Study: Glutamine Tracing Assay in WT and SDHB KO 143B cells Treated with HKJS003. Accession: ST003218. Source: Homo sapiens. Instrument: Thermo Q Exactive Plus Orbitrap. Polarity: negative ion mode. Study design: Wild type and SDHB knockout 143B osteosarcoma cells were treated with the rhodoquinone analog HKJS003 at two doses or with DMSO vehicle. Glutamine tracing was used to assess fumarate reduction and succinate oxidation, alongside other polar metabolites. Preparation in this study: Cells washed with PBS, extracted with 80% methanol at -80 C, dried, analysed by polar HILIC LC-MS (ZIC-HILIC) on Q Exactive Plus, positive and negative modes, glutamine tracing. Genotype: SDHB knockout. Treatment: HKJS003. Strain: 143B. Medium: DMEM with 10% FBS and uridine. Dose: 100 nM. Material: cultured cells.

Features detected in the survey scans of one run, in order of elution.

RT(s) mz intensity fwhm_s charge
726 106.044 5.1e4 12 -
728 224.916 6.7e4 36 -
728 161.913 5.7e4 46 -
728 122.966 5.4e4 22 -
732 216.928 1.9e5 90 -
732 485.200 7.8e4 16 1
732 80.010 7.8e4 90 -
732 90.970 6.6e4 75 -
732 87.019 6.5e4 51 -
734 131.083 2.0e5 48 -
734 111.044 6.7e4 48 -
734 169.086 5.8e4 13 -
734 151.039 5.8e4 22 -
737 140.071 5.4e4 29 -
738 117.068 5.0e4 12 -
740 235.953 8.3e4 25 -
740 313.186 1.3e5 14 1
741 319.064 1.1e5 10 -
741 139.014 5.7e4 7 -
741 182.056 5.2e4 9 -
741 230.076 5.0e4 13 -
742 117.020 1.7e5 7 -
742 185.090 1.5e5 20 -
742 104.024 1.1e5 37 -
742 115.014 9.8e4 19 -
742 84.019 9.1e4 33 -
742 203.088 9.0e4 20 -
742 100.932 8.8e4 12 -
742 146.965 8.3e4 17 -
742 79.029 6.6e4 30 -
742 164.065 6.0e4 19 -
742 192.077 5.8e4 29 -
742 287.039 5.8e4 20 -
742 109.003 5.2e4 12 -
744 265.057 2.4e5 20 1
744 115.920 1.1e5 19 -
744 168.041 6.7e4 12 -
744 201.089 6.6e4 35 -
744 259.095 6.1e4 12 -
744 119.035 6.1e4 14 -
744 186.067 5.7e4 6 -
744 217.084 5.7e4 7 -
744 122.966 5.6e4 6 -
744 187.073 5.6e4 10 -
744 127.039 5.3e4 7 -
744 123.038 5.2e4 13 -
744 124.014 5.2e4 6 -
744 194.057 5.2e4 12 -
744 163.051 5.0e4 10 -
744 156.894 5.0e4 9 -
747 196.910 8.4e4 111 -
748 331.093 1.5e5 10 -
748 245.068 5.6e4 10 -
750 216.051 1.4e5 13 -
750 308.066 1.2e5 9 -
750 284.042 7.2e4 10 1
750 445.942 7.0e4 10 -
750 313.082 5.4e4 10 -
750 325.080 4.5e5 10 -
750 342.044 3.8e5 12 1
750 307.068 1.9e5 10 1
750 447.943 1.0e5 10 1
750 462.004 6.6e4 13 1
750 444.943 6.5e4 10 -
750 324.077 5.4e4 10 -
751 419.988 3.8e5 9 1
751 110.024 3.7e5 14 -
751 326.076 2.7e5 10 -
751 330.097 2.7e5 10 -
751 74.992 1.4e5 42 -
751 329.094 1.4e5 9 -
751 159.527 1.1e5 10 -
751 440.022 9.5e4 12 1
751 364.027 8.7e4 13 1
751 456.127 7.1e4 10 1
751 311.083 5.0e4 10 -
751 328.090 1.2e5 10 -
751 441.944 5.9e4 12 -
751 312.085 5.2e4 7 -
752 213.089 2.2e5 13 -
752 228.089 2.1e5 24 -
752 178.061 2.1e5 27 -
752 225.089 1.8e5 25 -
752 156.056 1.7e5 42 -
752 159.030 1.4e5 35 -
752 176.082 1.4e5 42 -
752 158.035 1.4e5 65 -
752 211.073 1.4e5 37 -
752 226.073 1.3e5 11 -
752 143.036 1.3e5 10 -
752 155.036 1.2e5 24 -
752 243.100 1.2e5 13 -
752 239.105 1.1e5 13 -
752 240.089 1.1e5 13 -
752 242.105 1.1e5 24 -
752 148.062 1.1e5 12 -
752 115.029 9.8e4 45 -
752 244.084 9.7e4 6 -
752 182.046 9.5e4 30 -
752 224.094 9.4e4 9 -
